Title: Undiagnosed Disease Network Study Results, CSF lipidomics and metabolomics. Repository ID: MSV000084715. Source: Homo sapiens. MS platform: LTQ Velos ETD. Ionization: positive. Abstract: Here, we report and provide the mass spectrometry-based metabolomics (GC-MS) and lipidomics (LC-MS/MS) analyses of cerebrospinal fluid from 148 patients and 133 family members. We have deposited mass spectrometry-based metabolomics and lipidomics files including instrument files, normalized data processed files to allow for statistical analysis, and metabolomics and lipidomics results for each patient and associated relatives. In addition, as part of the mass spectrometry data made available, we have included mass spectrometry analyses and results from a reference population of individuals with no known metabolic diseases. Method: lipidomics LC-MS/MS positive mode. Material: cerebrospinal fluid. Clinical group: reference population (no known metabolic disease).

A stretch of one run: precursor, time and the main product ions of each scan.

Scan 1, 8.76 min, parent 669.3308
- dominant (above 60% of base peak): 369.1831 / 613.2703
- major (25-60%): 313.1204 / 557.2079 / 669.3328
- minor (5-25%): 181.0263 / 245.0942 / 283.1099 / 370.1865 / 558.2105 / 614.2739
- trace (below 5%): 189.0314 / 227.0473 / 314.1242 / 339.1729 / 383.1988 / 501.1451

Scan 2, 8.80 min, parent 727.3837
- dominant (above 60% of base peak): 669.3380
- minor (5-25%): 427.2232 / 640.3885 / 642.3002 / 666.9564 / 668.5609 / 670.2873 / 671.2853 / 683.4997 / 691.3851 / 709.5002
- trace (below 5%): 471.3516 / 552.9390 / 615.3970 / 639.4835 / 701.5891

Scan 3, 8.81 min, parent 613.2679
- dominant (above 60% of base peak): 313.1201 / 557.2073
- major (25-60%): 369.1829 / 613.2695
- minor (5-25%): 181.0262 / 227.0471 / 245.0941 / 283.1097 / 501.1443
- trace (below 5%): 189.0313

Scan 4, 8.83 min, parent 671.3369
- dominant (above 60% of base peak): 369.1826 / 370.1859 / 614.2724 / 615.2757
- major (25-60%): 181.0261 / 313.1199 / 371.1885 / 558.2098 / 559.2121 / 671.3386
- minor (5-25%): 182.0294 / 245.0939 / 283.1093 / 284.1129 / 314.1237 / 315.1259 / 557.2065 / 613.2662
- trace (below 5%): 189.0311 / 227.0470 / 246.0970 / 384.2010

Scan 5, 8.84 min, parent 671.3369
- dominant (above 60% of base peak): 614.3693 / 615.2128
- minor (5-25%): 370.1869 / 558.2023 / 613.5299
- trace (below 5%): 369.1738 / 559.1815

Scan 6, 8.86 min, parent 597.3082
- dominant (above 60% of base peak): 455.1937 / 579.5359
- major (25-60%): 537.2809 / 578.4578 / 580.4585
- minor (5-25%): 219.1794 / 340.3336 / 387.2197 / 461.3838 / 477.3730 / 510.5536 / 512.1848 / 533.8314 / 536.4542 / 538.2369 / 539.2726 / 540.2297 / 541.3543 / 558.3865 / 560.6476 / 561.4344 / 575.9331

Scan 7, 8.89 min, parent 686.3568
- dominant (above 60% of base peak): 669.5166
- major (25-60%): 627.3744
- minor (5-25%): 386.9116 / 441.3954 / 468.4266 / 496.4656 / 601.6054 / 622.6372 / 623.5598 / 625.6141 / 626.4861 / 628.5190 / 629.8788 / 644.4698 / 650.2425 / 653.5867 / 656.5118 / 668.3828
- trace (below 5%): 358.1249 / 467.4979 / 609.5865 / 677.9254

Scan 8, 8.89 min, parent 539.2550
- dominant (above 60% of base peak): 159.0804
- major (25-60%): 107.0490
- minor (5-25%): 131.0856 / 175.0155 / 231.0781
- trace (below 5%): 131.0493 / 133.0648 / 145.0649

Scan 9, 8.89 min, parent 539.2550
- dominant (above 60% of base peak): 483.1701
- major (25-60%): 159.0566 / 231.0405
- minor (5-25%): 174.9998 / 253.1039
- trace (below 5%): 131.0320

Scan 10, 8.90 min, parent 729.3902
- dominant (above 60% of base peak): 670.3607
- major (25-60%): 669.2914 / 671.3638
- minor (5-25%): 613.4099 / 614.3425 / 644.2843 / 646.6953 / 647.6133 / 668.6223 / 673.1317 / 693.4737 / 699.2928 / 710.9410 / 712.4944
- trace (below 5%): 357.1843 / 430.4151 / 635.4470 / 666.4773 / 682.9201 / 692.7386 / 709.4131 / 711.6939

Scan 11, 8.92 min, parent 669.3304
- dominant (above 60% of base peak): 369.1826 / 613.2690
- major (25-60%): 313.1200 / 557.2068 / 669.3316
- minor (5-25%): 181.0261 / 245.0938 / 283.1094
- trace (below 5%): 383.1983 / 501.1450

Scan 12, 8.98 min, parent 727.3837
- dominant (above 60% of base peak): 669.3508
- major (25-60%): 668.5118
- minor (5-25%): 323.0989 / 539.9005 / 641.4310 / 642.3204 / 667.0239 / 675.4357 / 683.4495 / 690.9951 / 691.6803 / 708.6463 / 709.5527 / 718.2925
- trace (below 5%): 372.0462 / 587.5328 / 589.6334 / 592.4594 / 651.6636 / 653.7719 / 684.3866 / 710.3435

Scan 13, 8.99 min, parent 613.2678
- dominant (above 60% of base peak): 313.1197 / 557.2065
- major (25-60%): 369.1824 / 613.2689
- minor (5-25%): 181.0259 / 245.0938 / 283.1093 / 501.1437
- trace (below 5%): 189.0308 / 227.0470

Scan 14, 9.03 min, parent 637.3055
- dominant (above 60% of base peak): 581.2401
- major (25-60%): 525.1783
- minor (5-25%): 337.0237 / 353.1878 / 393.0864
- trace (below 5%): 469.1174

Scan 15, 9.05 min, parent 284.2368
- dominant (above 60% of base peak): 266.2294 / 267.2173
- minor (5-25%): 116.1578 / 120.0881 / 133.1217 / 135.1078 / 151.1891 / 169.2155 / 177.1518 / 198.9911 / 199.9668 / 212.2481 / 214.8398 / 220.1628 / 223.0031 / 224.0525 / 239.1263 / 242.0412 / 243.3004 / 252.2325 / 256.2249 / 265.2098

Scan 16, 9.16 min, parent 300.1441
- dominant (above 60% of base peak): 283.2664
- minor (5-25%): 282.2182
- trace (below 5%): 267.1295

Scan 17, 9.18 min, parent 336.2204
- dominant (above 60% of base peak): 163.0152
- major (25-60%): 151.0154 / 159.0823 / 175.0151 / 227.0467 / 266.0546 / 295.1941 / 319.2993
- minor (5-25%): 98.9276 / 116.0100 / 156.1978 / 196.2485

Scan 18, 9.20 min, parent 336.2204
- dominant (above 60% of base peak): 295.1565
- minor (5-25%): 301.2565 / 313.0840 / 318.1597 / 319.3048
- trace (below 5%): 240.2801

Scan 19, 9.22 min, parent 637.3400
- dominant (above 60% of base peak): 353.1879 / 581.2832 / 637.3422
- minor (5-25%): 165.0312 / 241.0626 / 297.1253 / 525.2217
- trace (below 5%): 393.0869 / 525.1516

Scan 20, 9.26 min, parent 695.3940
- dominant (above 60% of base peak): 637.3409
- major (25-60%): 581.2798
- minor (5-25%): 353.1877 / 695.3925
- trace (below 5%): 525.2160

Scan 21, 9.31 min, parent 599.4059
- dominant (above 60% of base peak): 219.1741 / 220.1774
- major (25-60%): 221.1806
- minor (5-25%): 133.0854 / 543.1901
- trace (below 5%): 177.1120

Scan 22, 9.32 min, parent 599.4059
- dominant (above 60% of base peak): 219.1461 / 220.1298
- major (25-60%): 221.1223 / 581.3400 / 582.2968
- minor (5-25%): 526.2301
- trace (below 5%): 525.2088 / 543.1670

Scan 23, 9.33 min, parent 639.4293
- dominant (above 60% of base peak): 583.2934
- major (25-60%): 354.1912 / 355.1938
- minor (5-25%): 353.1877 / 526.2280 / 527.1694 / 527.2349 / 582.2888 / 583.2159
- trace (below 5%): 165.0311

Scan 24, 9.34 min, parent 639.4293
- dominant (above 60% of base peak): 583.3145
- minor (5-25%): 355.1954 / 582.3409
- trace (below 5%): 354.2381 / 527.2978

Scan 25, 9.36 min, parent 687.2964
- dominant (above 60% of base peak): 387.1487 / 575.1723 / 631.2348
- major (25-60%): 331.0862
- minor (5-25%): 198.9921 / 519.1099 / 687.2974

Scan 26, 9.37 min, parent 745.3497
- dominant (above 60% of base peak): 702.4412 / 728.6019
- major (25-60%): 727.3520
- minor (5-25%): 358.2310 / 489.2645 / 521.3065 / 545.5433 / 613.8609 / 616.6287 / 630.1268 / 659.6041 / 660.4231 / 661.0873 / 685.2023 / 687.2161 / 689.3165 / 701.4464 / 706.7980 / 709.2899 / 713.4026 / 716.5329 / 736.4532

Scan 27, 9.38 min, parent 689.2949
- dominant (above 60% of base peak): 577.1708 / 633.2336
- major (25-60%): 389.1461 / 632.2380
- minor (5-25%): 198.9922 / 200.9890 / 331.0866 / 333.0831 / 387.1486 / 388.1521 / 521.1076 / 576.1752 / 689.2964
- trace (below 5%): 332.0894 / 520.1130 / 575.1728 / 631.2336

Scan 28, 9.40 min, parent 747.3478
- dominant (above 60% of base peak): 687.4103 / 730.2196
- major (25-60%): 662.5115 / 688.3215 / 729.1042
- minor (5-25%): 423.2885 / 441.1973 / 543.2971 / 547.5302 / 589.0437 / 658.0471 / 660.7444 / 665.8058 / 674.2537 / 675.0693 / 689.3488 / 691.1342 / 702.6077 / 703.5416 / 711.4702 / 721.6767 / 730.8763

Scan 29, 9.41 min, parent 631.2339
- dominant (above 60% of base peak): 331.0863 / 575.1725
- major (25-60%): 387.1488 / 519.1102 / 631.2353
- minor (5-25%): 198.9923
- trace (below 5%): 239.0469 / 275.0237

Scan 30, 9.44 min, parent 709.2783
- dominant (above 60% of base peak): 709.2800
- minor (5-25%): 651.3217
- trace (below 5%): 463.1650 / 659.2864 / 678.3526
